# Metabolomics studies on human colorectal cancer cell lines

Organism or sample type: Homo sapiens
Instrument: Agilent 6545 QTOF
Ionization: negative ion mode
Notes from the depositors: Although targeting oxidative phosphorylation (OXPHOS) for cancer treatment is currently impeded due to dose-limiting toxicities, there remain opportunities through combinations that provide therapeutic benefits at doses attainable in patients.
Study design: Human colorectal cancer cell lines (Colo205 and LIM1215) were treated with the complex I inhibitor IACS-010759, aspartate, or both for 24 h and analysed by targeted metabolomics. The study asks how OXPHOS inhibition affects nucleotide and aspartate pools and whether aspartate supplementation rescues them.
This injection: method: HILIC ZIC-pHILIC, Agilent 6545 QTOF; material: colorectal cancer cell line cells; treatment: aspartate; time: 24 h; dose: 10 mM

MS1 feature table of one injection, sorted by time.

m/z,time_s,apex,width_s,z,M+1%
603.987,290,3.0e3,7,-,-
544.992,290,2.6e3,15,-,-
560.899,291,6.4e3,7,-,-
112.015,291,4.2e3,83,-,-
265.148,292,2.3e3,32,-,-
766.567,292,6.8e3,23,-,-
250.977,292,2.5e3,66,-,-
187.061,294,3.0e3,42,-,-
842.553,295,4.2e3,28,-,-
844.583,296,3.4e3,22,-,-
435.106,296,2.6e3,16,-,-
724.521,296,2.3e3,26,-,-
243.122,297,2.3e3,26,-,-
471.942,298,2.4e3,42,-,-
850.607,298,2.2e3,26,-,-
250.980,301,2.4e3,15,-,-
603.985,301,2.6e3,4,-,-
325.205,302,2.5e3,5,-,-
247.454,303,3.4e3,10,-,-
847.641,303,3.4e3,33,-,-
281.003,303,2.9e3,37,-,-
444.996,303,2.8e3,30,-,-
848.637,304,5.0e3,7,1,55
190.070,307,3.1e3,18,-,-
544.993,307,2.8e3,3,-,-
238.126,307,2.4e3,32,-,-
188.035,309,3.5e3,95,-,-
120.053,311,6.9e3,27,-,-
154.037,311,2.2e3,76,-,-
214.162,313,2.5e3,15,-,-
560.899,314,6.3e3,16,-,-
416.111,316,2.7e3,15,-,-
766.567,317,3.7e3,29,-,-
494.994,317,2.6e3,14,-,-
200.129,320,3.9e3,6,-,-
352.098,320,2.3e3,19,-,-
848.639,321,3.6e3,4,-,-
196.028,322,1.0e4,10,-,-
435.106,322,5.2e3,12,-,-
196.044,322,4.8e3,9,-,-
257.083,326,4.0e3,71,-,-
603.987,326,2.6e3,17,-,-
173.045,327,3.6e3,27,-,-
190.053,329,7.7e3,20,-,-
190.071,330,3.7e3,20,-,-
257.101,331,2.9e3,64,-,-
560.899,332,5.4e3,4,-,-
250.980,334,2.3e3,5,-,-
562.900,336,2.4e3,14,-,-
281.003,337,2.7e3,16,-,-
186.113,338,3.1e3,32,-,-
444.997,339,3.1e3,17,-,-
848.641,340,3.2e3,8,-,-
173.007,341,2.2e3,27,-,-
76.981,342,3.0e3,100,-,-
120.053,342,6.1e3,9,-,-
416.111,344,3.9e3,25,-,-
172.958,344,3.3e3,44,-,-
253.017,344,3.1e3,37,-,-
188.939,344,2.4e3,45,-,-
544.993,346,2.7e3,14,-,-
354.073,347,3.1e3,26,-,-
172.990,348,4.2e3,37,-,-
252.034,349,8.1e3,62,-,-
325.206,349,4.0e3,11,-,-
560.899,351,4.7e3,14,-,-
247.456,351,3.9e3,13,-,-
122.968,351,3.1e3,87,-,-
354.052,353,5.0e3,51,-,-
250.982,353,2.4e3,6,-,-
416.111,353,3.7e3,5,-,-
164.035,355,2.9e3,60,-,-
283.283,355,3.0e3,31,-,-
108.997,355,3.0e3,12,-,-
848.640,356,3.8e3,9,-,-
120.053,357,6.0e3,10,-,-
109.000,358,2.2e3,3,-,-
326.030,359,2.9e3,57,-,-
189.031,359,3.3e3,106,-,-
594.989,359,2.4e3,16,-,-
250.977,362,3.4e3,39,-,-
883.532,362,2.2e3,32,-,-
603.986,363,2.8e3,15,-,-
394.998,364,3.9e3,80,-,-
251.030,364,2.5e3,30,-,-
247.458,365,4.3e3,5,-,-
560.899,367,4.7e3,11,-,-
544.991,367,2.9e3,9,-,-
842.563,367,2.2e3,12,-,-
418.098,367,4.5e3,14,-,-
352.097,368,5.8e3,21,-,-
281.002,368,3.1e3,19,-,-
149.995,369,2.2e3,5,-,-
98.956,369,2.5e3,60,-,-
435.106,371,1.2e4,28,1,29
120.053,371,6.0e3,22,-,-
233.039,374,2.7e3,62,-,-
494.993,375,3.5e3,5,-,-
436.087,376,5.7e3,95,-,-
250.977,376,3.1e3,13,-,-
